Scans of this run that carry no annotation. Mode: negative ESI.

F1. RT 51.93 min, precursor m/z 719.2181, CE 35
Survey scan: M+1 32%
{"masses": [269.0630,270.1695,449.2338,545.2234,546.2946,547.1734,563.2245,564.2076,565.1832,599.2914,675.4232,701.3315], "heights": [35.9,3.0,5.6,100.0,12.8,3.8,40.3,15.1,3.4,2.8,2.3,2.1]}

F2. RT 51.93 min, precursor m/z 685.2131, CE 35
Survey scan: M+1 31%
{"masses": [297.1635,311.1677,329.2726,341.2151,373.2794,477.5182,522.5980,523.4467,535.3327,653.3040,667.2759], "heights": [10.3,10.8,5.9,3.1,9.8,5.5,13.0,44.1,3.8,100.0,10.6]}

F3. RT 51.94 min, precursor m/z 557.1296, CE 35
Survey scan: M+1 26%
{"masses": [184.9987,307.0423,341.2669,353.2674,511.4813,513.1797,515.3901,527.3170,539.3610], "heights": [100.0,3.2,2.8,18.4,2.7,9.0,20.3,2.5,8.1]}

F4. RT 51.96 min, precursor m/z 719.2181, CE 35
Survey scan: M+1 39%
{"masses": [269.0720,431.2100,449.3297,545.2505,546.2453,563.2795,564.2922,675.3218], "heights": [32.7,2.0,6.9,100.0,6.0,36.6,5.5,2.2]}

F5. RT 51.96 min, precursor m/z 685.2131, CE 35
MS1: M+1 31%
{"masses": [297.2061,311.0716,329.2715,341.1592,373.2708,477.5219,522.4462,523.4235,535.3115,653.2826,667.4312], "heights": [9.5,11.3,5.1,4.3,9.0,4.2,8.2,29.5,3.2,100.0,8.8]}

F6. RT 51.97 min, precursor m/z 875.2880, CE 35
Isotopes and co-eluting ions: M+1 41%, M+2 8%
{"masses": [257.1336,275.1783,289.2056,291.1628,307.2637,308.1490,309.1920,323.3312,453.1938,521.3880,564.2313,565.3192,566.2604,567.4429,581.2571,598.3948,599.2064,600.2960,701.4342,729.1606,744.3141,745.2458,813.3192,830.2794,831.3046,845.3616,856.3189,857.3331], "heights": [5.9,8.8,2.3,3.5,3.0,6.7,29.3,3.2,2.7,3.0,2.2,11.9,2.5,8.9,4.2,6.1,39.7,2.1,2.2,3.1,8.1,31.3,11.0,29.3,100.0,27.1,9.6,34.1]}

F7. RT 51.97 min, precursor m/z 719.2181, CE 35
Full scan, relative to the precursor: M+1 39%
{"masses": [269.1006,270.2090,449.3091,545.2761,546.2667,563.2552,564.2152], "heights": [38.6,4.1,11.0,100.0,24.4,38.3,12.0]}

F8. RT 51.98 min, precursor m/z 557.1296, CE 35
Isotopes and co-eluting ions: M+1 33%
{"masses": [185.0072,215.2026,216.0023,353.2381,359.0444,371.1568,405.2255,437.3165,475.3749,495.4612,497.4464,511.1978,515.4019,518.9460,539.1051], "heights": [100.0,2.5,2.0,8.0,2.3,5.0,4.0,2.6,3.1,2.1,3.1,4.2,18.4,2.6,22.7]}

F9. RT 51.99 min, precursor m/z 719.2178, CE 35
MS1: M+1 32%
{"masses": [269.0845,431.3476,449.3398,545.2585,563.2641,564.2660], "heights": [34.3,2.4,6.4,100.0,38.1,2.0]}

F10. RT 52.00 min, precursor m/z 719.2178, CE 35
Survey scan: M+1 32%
{"masses": [269.0543,270.1013,449.2137,545.2573,546.2318,563.2420,564.2762,599.3073], "heights": [36.3,5.2,8.0,100.0,27.8,38.0,10.2,2.3]}

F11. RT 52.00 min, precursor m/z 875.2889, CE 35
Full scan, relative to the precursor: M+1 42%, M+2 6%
{"masses": [257.1774,275.1286,307.0914,308.1495,309.1759,323.1099,565.2910,567.4383,598.2662,599.3531,728.8373,744.1935,745.4239,813.2537,830.3078,831.4037,845.4556,856.1559,857.3685], "heights": [2.9,6.1,2.0,3.3,25.8,2.3,10.5,6.4,4.9,29.2,2.0,7.9,17.0,3.4,45.2,100.0,10.1,7.2,19.6]}

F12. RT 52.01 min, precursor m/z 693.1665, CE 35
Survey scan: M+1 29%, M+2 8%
{"masses": [347.2980,399.2203,403.2593,446.4611,465.3868,489.2828,497.2188,509.5074,517.4160,521.4466,539.2433,547.2059,549.5715,563.2437,564.4551,568.2996,588.5110,603.5712,604.2429,607.0606,607.8401,613.4284,617.4292,631.0679,636.9902,646.8654,649.2598,659.4340,660.1151,661.7260,662.3312,663.2394,670.7652,671.5393,674.4151,675.2125], "heights": [5.9,4.1,2.6,6.4,3.5,2.8,5.6,4.8,5.3,3.4,2.9,2.6,12.4,17.3,9.3,2.4,2.4,9.9,2.9,3.1,6.9,3.3,6.0,4.4,4.0,4.6,100.0,2.7,3.3,2.9,7.4,6.2,19.2,3.7,11.2,7.8]}

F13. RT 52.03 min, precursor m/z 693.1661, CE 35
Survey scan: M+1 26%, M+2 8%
{"masses": [259.1132,337.0067,371.3044,372.3634,408.2576,417.4269,461.3232,465.2609,471.3820,496.4156,508.8411,517.5707,521.6038,535.4553,547.3854,549.4058,553.3704,563.3350,564.2919,569.3559,573.1105,577.6219,579.3611,587.3752,591.3366,603.4581,607.1227,618.4481,630.6044,648.5454,649.3806,661.4335,670.7663,671.5714,674.6217,675.5497], "heights": [5.7,3.5,6.1,3.1,7.0,5.8,3.8,7.3,6.5,5.3,3.8,6.0,2.7,4.3,3.3,4.6,4.3,64.3,3.5,3.6,3.0,10.0,4.6,4.7,4.4,11.5,16.9,2.8,3.8,47.2,100.0,5.6,3.7,12.0,17.2,11.7]}

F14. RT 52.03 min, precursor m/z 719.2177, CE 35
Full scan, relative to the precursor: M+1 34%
{"masses": [269.0634,270.1160,449.2151,545.2670,546.3301,563.2467,564.3291,599.3254,701.3249], "heights": [36.8,5.9,7.9,100.0,28.6,35.7,11.3,2.8,2.3]}

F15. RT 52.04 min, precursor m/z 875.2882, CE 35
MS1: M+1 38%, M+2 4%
{"masses": [275.1909,308.2379,309.2325,521.3512,564.6041,565.3531,566.3051,567.2093,598.1345,599.2869,700.3806,701.2977,729.4462,744.2851,745.3173,812.4702,813.4216,830.2943,831.3198,845.3881,856.1840,857.3408], "heights": [4.9,4.4,26.8,3.0,3.1,5.3,2.5,4.2,2.7,23.9,3.1,2.8,2.2,3.0,18.0,3.0,2.5,40.4,100.0,5.2,4.9,17.4]}

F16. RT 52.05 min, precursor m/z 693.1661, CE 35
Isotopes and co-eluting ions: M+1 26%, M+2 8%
{"masses": [283.0488,300.2222,337.7671,343.1466,352.0909,355.3112,363.1679,419.3549,449.1902,456.4182,459.1730,461.1155,479.3885,526.4796,540.3786,564.3762,568.2582,577.2835,578.1111,590.2756,604.5472,607.3815,608.1163,618.3089,622.4523,629.4313,632.2753,636.5244,648.2739,649.6444,650.4274,651.1854,662.9107,671.8484,674.5214,676.3325], "heights": [8.6,7.3,10.7,10.4,7.8,21.0,8.7,7.0,6.7,17.0,14.5,26.3,19.1,8.8,15.5,100.0,7.5,8.1,31.2,27.1,6.9,7.3,7.8,19.6,8.1,17.0,9.8,15.9,14.2,53.2,89.7,8.1,23.2,44.8,21.3,36.4]}

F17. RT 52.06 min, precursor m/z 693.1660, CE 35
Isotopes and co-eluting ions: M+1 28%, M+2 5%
{"masses": [235.0328,419.2356,423.3735,465.5585,516.4028,517.4550,524.4908,539.4449,563.2984,569.2449,649.2136,663.5306,670.5945,672.5602,673.9754,675.4881], "heights": [2.6,4.6,4.2,3.5,3.1,6.3,3.7,8.4,8.3,4.7,100.0,4.8,5.8,2.6,5.5,8.5]}

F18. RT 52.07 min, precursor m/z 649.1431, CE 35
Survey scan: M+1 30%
{"masses": [297.2090,298.0715,299.0907,313.1710,355.0605,473.3854,517.2972,588.4341,589.2932,605.2615,606.6428,607.3318], "heights": [7.1,9.3,2.2,100.0,14.8,9.1,3.1,2.5,6.0,5.8,3.6,18.3]}

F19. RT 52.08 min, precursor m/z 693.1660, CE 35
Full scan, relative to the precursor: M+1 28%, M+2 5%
{"masses": [307.9573,310.2173,336.0417,359.0903,374.3369,391.0106,447.6882,453.0177,466.2711,506.0667,509.4594,515.5135,517.4750,531.3631,541.0384,544.6524,556.3533,563.1863,564.3585,568.9352,587.0554,590.2781,604.2133,619.3043,633.7286,647.0353,648.2959,649.7158,650.4082,662.5900,663.4869,664.6420,672.2704,675.4327,676.4268,678.8120], "heights": [19.0,6.6,4.5,8.5,6.0,5.2,21.0,5.9,25.0,58.7,36.8,6.0,41.4,10.7,11.8,9.3,24.0,26.6,24.5,5.9,13.7,6.2,8.1,28.2,31.9,5.6,38.3,56.7,100.0,15.8,6.8,15.0,11.7,55.3,28.6,12.2]}

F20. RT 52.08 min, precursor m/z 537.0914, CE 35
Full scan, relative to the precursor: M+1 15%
{"masses": [283.0256,327.1001,493.2110], "heights": [100.0,2.2,22.0]}

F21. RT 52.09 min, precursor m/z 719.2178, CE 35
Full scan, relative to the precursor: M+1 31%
{"masses": [269.0878,270.1696,271.1522,449.3048,450.3372,545.2541,546.2678,547.2459,563.2647,564.2673,565.3740,600.3286,702.2581], "heights": [25.6,23.8,3.6,4.8,5.7,33.8,100.0,24.6,13.0,42.4,9.6,3.0,2.6]}

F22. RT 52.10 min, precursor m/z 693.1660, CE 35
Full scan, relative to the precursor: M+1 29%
{"masses": [257.1937,338.2521,339.3775,345.1542,376.2834,378.1586,386.9714,465.4573,468.3961,475.2386,497.1628,500.1125,540.2496,541.5004,563.2993,564.3066,575.4251,585.5154,588.3687,601.3522,605.4501,631.4954,633.5488,650.2668,663.4858,672.4399,675.3177,676.2841,677.8388,678.7349], "heights": [7.1,13.0,2.5,6.9,3.1,5.3,3.7,24.8,8.3,3.9,4.0,5.9,4.4,3.2,16.6,26.5,8.3,3.6,9.2,5.4,6.2,3.4,8.2,100.0,4.1,2.7,21.8,16.8,3.8,5.4]}

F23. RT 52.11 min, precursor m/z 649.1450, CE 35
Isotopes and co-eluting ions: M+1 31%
{"masses": [283.1949,297.0950,298.0664,299.1812,313.1085,355.0641,473.4321,516.9827,589.2927,605.2708,607.0745], "heights": [2.2,4.4,8.1,2.8,100.0,13.1,4.3,3.5,7.0,3.5,22.3]}

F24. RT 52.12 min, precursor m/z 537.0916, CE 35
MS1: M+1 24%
{"masses": [283.0760,327.0649,493.2762,494.3067], "heights": [100.0,4.0,27.1,2.1]}

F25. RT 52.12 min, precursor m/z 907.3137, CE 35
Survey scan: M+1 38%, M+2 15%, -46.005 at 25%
{"masses": [257.0756,275.1889,309.0963,323.2359,355.3218,501.2247,517.3160,553.4474,565.1661,569.4615,581.3718,597.3726,598.3665,599.2285,613.1554,630.3609,631.3461,632.3340,711.1790,727.3387,745.3110,758.3745,759.2419,776.3951,777.3536,785.5475,856.9566,862.8585,863.5862,871.3251,874.6357,875.3596,876.3849,877.4492,888.5181,889.2982], "heights": [7.1,55.1,21.1,7.9,8.3,3.8,3.4,4.3,6.6,3.5,5.1,14.8,5.8,32.1,3.3,28.8,100.0,4.5,10.4,5.3,17.6,4.5,9.6,24.5,91.9,5.9,4.4,12.2,3.4,6.2,15.0,34.2,31.0,9.2,54.8,65.0]}

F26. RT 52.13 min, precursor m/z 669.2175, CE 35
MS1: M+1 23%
{"masses": [294.2338,295.2463,296.0813,297.0794,309.0975,311.0583,313.2146,324.1426,325.3184,327.2721,339.2618,357.3857,399.1987,417.3146,609.3318,621.3915,625.4058,639.3391,645.6078,651.2985,654.3234], "heights": [2.4,4.1,4.4,3.7,11.3,100.0,5.1,8.5,6.9,20.8,21.9,7.3,3.0,3.2,2.7,4.3,2.8,7.5,2.4,10.3,3.3]}

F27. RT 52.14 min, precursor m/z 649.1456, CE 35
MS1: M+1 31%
{"masses": [283.0368,297.2170,298.0890,299.2161,313.1470,355.1847,473.3530,516.9812,589.3524,605.2696,606.3019,607.3254], "heights": [2.4,3.8,7.0,3.0,100.0,13.8,3.5,3.9,7.5,3.4,2.3,20.6]}

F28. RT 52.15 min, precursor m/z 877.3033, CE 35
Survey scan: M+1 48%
{"masses": [257.1330,275.2090,291.1606,308.0048,309.1010,549.2123,566.4550,567.3000,568.2420,600.3013,601.2670,745.6198,746.4380,747.3904,832.2301,833.3666,858.3836,859.3203], "heights": [6.5,15.7,7.1,6.7,44.2,4.9,25.8,100.0,4.6,9.5,17.1,2.6,16.5,32.6,45.8,8.7,10.5,22.5]}

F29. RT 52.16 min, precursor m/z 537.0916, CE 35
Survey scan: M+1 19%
{"masses": [283.0583,327.0455,493.2076], "heights": [100.0,4.2,26.0]}

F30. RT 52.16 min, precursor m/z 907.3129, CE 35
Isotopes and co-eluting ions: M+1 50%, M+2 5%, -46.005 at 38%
{"masses": [257.0507,274.2031,275.1494,308.1256,309.2154,321.1760,323.0261,355.3690,565.3594,597.4067,598.6470,599.3685,613.2641,631.2253,646.7104,711.5700,727.1854,731.4172,745.3253,755.6606,759.3056,770.2250,775.7001,776.5860,777.3616,835.9388,857.2665,862.8035,863.4962,871.5508,874.4818,875.3189,876.4085,877.3798,888.2261,889.2672], "heights": [9.6,6.6,52.9,5.0,23.0,5.4,7.4,3.9,12.7,19.3,7.7,31.0,7.6,100.0,4.8,19.0,3.8,4.3,10.4,3.1,8.3,3.2,7.1,29.2,68.8,4.0,4.0,9.8,3.5,3.5,6.1,30.8,25.6,13.4,34.9,62.1]}

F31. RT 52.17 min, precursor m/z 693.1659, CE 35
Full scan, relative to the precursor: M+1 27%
{"masses": [255.0553,269.0155,292.8860,307.0979,309.1599,327.2602,337.0486,387.2253,402.4259,429.3494,457.2729,458.3663,500.9868,517.2833,519.5408,533.5466,545.3726,548.1534,551.2924,565.3700,568.5424,579.2977,580.1414,589.3771,607.4041,627.6739,633.3538,649.0829,651.3192,657.7053,659.4286,663.2747,665.3398,672.7795,676.4380,677.4018], "heights": [5.7,6.1,6.0,15.3,6.7,14.5,49.5,6.2,12.0,8.0,14.9,8.9,7.9,8.0,20.3,6.0,9.7,10.7,8.7,21.7,8.6,100.0,9.5,11.8,29.9,13.6,16.4,28.4,51.1,19.5,12.8,11.0,24.5,9.6,18.3,18.3]}

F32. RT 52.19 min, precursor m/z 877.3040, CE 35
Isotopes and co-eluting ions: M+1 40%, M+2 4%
{"masses": [257.1489,274.1068,275.1994,291.2500,308.2131,309.1006,310.1197,549.3300,566.4650,567.3083,600.4771,601.2708,746.3841,747.3121,832.2143,833.2809,858.2274,859.2958], "heights": [5.5,2.4,13.9,2.7,4.3,38.1,2.3,2.9,22.9,100.0,7.5,14.5,11.6,29.8,17.1,5.2,8.5,22.4]}

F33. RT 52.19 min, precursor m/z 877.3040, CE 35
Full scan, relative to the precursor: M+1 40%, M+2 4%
{"masses": [257.0507,275.0632,291.2406,308.1268,309.2057,310.1824,549.3018,567.2415,568.3593,601.2281,602.2807,747.2509,748.3058,833.3050,859.2956,860.3300], "heights": [6.5,10.9,3.3,3.5,34.6,4.3,3.6,100.0,29.5,17.2,7.2,28.1,9.9,2.3,22.9,10.4]}

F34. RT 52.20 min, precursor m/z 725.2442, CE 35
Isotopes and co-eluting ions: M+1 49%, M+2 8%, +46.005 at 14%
{"masses": [205.0222,223.1158,309.2091,327.1938,339.2219,367.1775,545.3154,680.4302,707.2834,710.4796], "heights": [3.8,4.0,3.6,7.0,6.5,100.0,5.4,2.6,2.7,2.4]}

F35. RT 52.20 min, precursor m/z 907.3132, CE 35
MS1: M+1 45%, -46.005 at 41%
{"masses": [257.0590,273.9665,275.1424,309.2090,323.2295,355.3205,531.1580,532.1191,545.2297,564.7613,596.6176,597.3082,598.1421,599.3433,613.3123,630.4153,631.3752,647.3807,711.2949,727.3559,745.2502,759.4423,776.4329,777.3361,778.4053,801.4523,820.8611,845.3682,863.3172,871.2798,874.6341,875.4609,876.2577,877.4549,888.3379,889.2656], "heights": [12.7,6.9,67.7,32.6,9.9,9.1,7.7,6.2,5.2,8.0,7.2,17.0,12.5,33.8,9.0,12.2,88.0,8.3,14.8,6.3,7.5,5.7,23.7,100.0,5.2,6.0,5.2,5.9,12.3,10.5,13.8,53.3,32.8,17.7,81.7,91.9]}

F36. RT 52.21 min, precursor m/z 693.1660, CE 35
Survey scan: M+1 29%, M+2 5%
{"masses": [295.1183,337.2058,373.2170,416.9221,417.6761,419.4622,433.0958,447.4173,451.6778,467.4724,487.3320,505.1464,515.3032,516.9714,533.1225,551.3905,559.3042,565.5034,575.5858,579.2951,589.0264,603.2503,623.2447,633.2480,635.2426,649.0275,650.0359,651.3946,660.0406,663.1307,665.1547,672.7436,676.7268,677.4785,680.5726,685.8156], "heights": [2.7,7.8,3.0,5.9,3.5,4.6,4.2,7.3,6.5,3.3,4.7,2.9,3.2,3.4,3.6,10.4,3.7,10.5,3.1,100.0,8.9,2.5,4.5,23.4,3.3,28.8,5.5,38.4,2.5,4.6,7.0,7.3,3.9,14.7,5.2,2.6]}

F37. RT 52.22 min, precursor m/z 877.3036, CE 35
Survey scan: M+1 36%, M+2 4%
{"masses": [257.0698,275.1336,291.2610,308.1020,309.1990,436.9966,549.2918,567.1729,568.2868,600.1190,601.2249,746.1905,747.3012,832.3842,858.2751,859.3686], "heights": [4.3,12.8,4.5,4.3,25.9,2.2,2.7,100.0,2.8,5.3,11.4,8.9,17.8,6.2,5.7,18.2]}

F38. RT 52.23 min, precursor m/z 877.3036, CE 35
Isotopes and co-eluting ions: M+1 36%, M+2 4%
{"masses": [257.0140,275.0958,291.2438,309.0768,310.2036,549.5074,567.2578,568.2735,601.1882,602.2737,747.3037,748.3750,833.4786,859.2519,860.3337], "heights": [5.6,11.1,2.0,40.1,2.5,3.0,100.0,16.7,18.6,3.6,30.5,6.3,3.2,22.5,5.3]}

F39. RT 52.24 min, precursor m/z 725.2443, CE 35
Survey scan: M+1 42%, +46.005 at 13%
{"masses": [205.0908,222.9983,309.2416,324.1261,327.1913,339.2121,367.2702,545.2921,677.3413,680.3334,681.3777,710.3226], "heights": [4.5,7.1,3.8,2.2,7.3,7.3,100.0,2.3,2.4,4.4,2.2,3.2]}

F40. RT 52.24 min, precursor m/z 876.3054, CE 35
{"masses": [256.0716,274.2482,275.1422,291.0188,307.0430,308.1914,309.1638,323.2911,521.2924,548.1901,565.1852,566.2009,567.2513,568.3505,581.3450,599.2338,600.2922,601.2750,693.3569,725.3781,728.6661,741.1018,745.2399,746.3371,747.5714,759.0787,813.3046,814.3498,831.3271,832.3571,839.4451,840.4650,845.2811,857.3397,858.3519], "heights": [3.2,6.6,13.5,8.8,7.0,20.4,46.3,3.2,3.6,8.9,10.0,58.0,58.6,2.3,4.2,27.5,26.0,13.0,2.1,2.1,3.3,3.1,30.5,28.2,2.9,2.8,2.6,3.4,100.0,18.5,2.7,2.8,2.3,28.0,28.2]}

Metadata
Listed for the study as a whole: Petroselinum crispum, blank sample
Mass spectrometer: LTQ-FT (Thermo Fisher Scientific)
Run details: tissue: root; cultivar: Paramount; treatment: cultivation shelf grown, 15N labeled; organism: Petroselinum crispum
Study: LC-MS analysis of parsley
Repository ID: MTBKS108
